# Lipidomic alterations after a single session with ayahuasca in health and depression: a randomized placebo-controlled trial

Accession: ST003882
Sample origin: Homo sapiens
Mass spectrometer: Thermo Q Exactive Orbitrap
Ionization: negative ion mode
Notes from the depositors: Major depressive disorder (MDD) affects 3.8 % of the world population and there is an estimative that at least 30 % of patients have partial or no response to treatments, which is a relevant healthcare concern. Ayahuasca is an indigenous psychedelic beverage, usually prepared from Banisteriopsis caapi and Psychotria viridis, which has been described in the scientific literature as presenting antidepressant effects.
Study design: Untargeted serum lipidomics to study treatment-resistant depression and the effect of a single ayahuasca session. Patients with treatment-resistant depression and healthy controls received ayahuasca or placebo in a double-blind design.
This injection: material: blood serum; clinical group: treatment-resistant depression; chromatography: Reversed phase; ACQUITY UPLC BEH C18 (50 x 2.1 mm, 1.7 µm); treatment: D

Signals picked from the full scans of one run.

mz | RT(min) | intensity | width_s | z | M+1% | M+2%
816.576 | 9.31 | 1.3e5 | 10 | - | - | -
496.341 | 9.31 | 1.3e5 | 15 | - | - | -
173.082 | 9.32 | 1.6e5 | 30 | - | - | -
336.910 | 9.32 | 1.6e5 | 12 | - | - | -
159.103 | 9.32 | 1.5e5 | 4 | - | - | -
615.524 | 9.32 | 1.3e5 | 4 | - | - | -
171.020 | 9.32 | 1.0e5 | 6 | - | - | -
639.569 | 9.33 | 3.9e5 | 10 | 1 | 58 | -
360.017 | 9.33 | 2.1e5 | 63 | - | - | -
202.997 | 9.33 | 2.1e5 | 47 | - | - | -
280.974 | 9.33 | 1.9e5 | 15 | - | - | -
465.361 | 9.33 | 1.5e5 | 9 | - | - | -
677.291 | 9.33 | 1.5e5 | 9 | - | - | -
122.033 | 9.33 | 1.4e5 | 7 | - | - | -
522.238 | 9.33 | 1.3e5 | 4 | - | - | -
867.586 | 9.33 | 1.2e5 | 13 | - | - | -
512.329 | 9.33 | 1.2e5 | 11 | - | - | -
413.219 | 9.33 | 1.0e5 | 5 | - | - | -
890.591 | 9.33 | 9.5e4 | 4 | - | - | -
187.098 | 9.34 | 2.1e5 | 58 | - | - | -
642.542 | 9.34 | 2.0e5 | 14 | - | - | -
471.292 | 9.34 | 1.9e5 | 9 | - | - | -
445.244 | 9.34 | 1.5e5 | 17 | - | - | -
378.985 | 9.34 | 1.3e5 | 26 | - | - | -
472.287 | 9.34 | 1.2e5 | 7 | - | - | -
269.013 | 9.34 | 1.1e5 | 3 | - | - | -
127.997 | 9.34 | 1.1e5 | 4 | - | - | -
285.271 | 9.35 | 1.6e5 | 6 | - | - | -
301.010 | 9.35 | 1.4e5 | 13 | - | - | -
141.023 | 9.36 | 2.7e5 | 7 | - | - | -
135.045 | 9.36 | 2.3e5 | 83 | - | - | -
767.285 | 9.36 | 1.7e5 | 6 | - | - | -
293.892 | 9.36 | 1.2e5 | 6 | - | - | -
803.263 | 9.38 | 1.8e5 | 22 | - | - | -
563.283 | 9.38 | 1.7e5 | 21 | - | - | -
571.315 | 9.38 | 1.5e5 | 8 | - | - | -
341.196 | 9.38 | 1.4e5 | 42 | - | - | -
870.624 | 9.39 | 3.8e5 | 35 | - | - | -
268.901 | 9.39 | 1.5e5 | 9 | - | - | -
842.590 | 9.39 | 1.5e5 | 11 | - | - | -
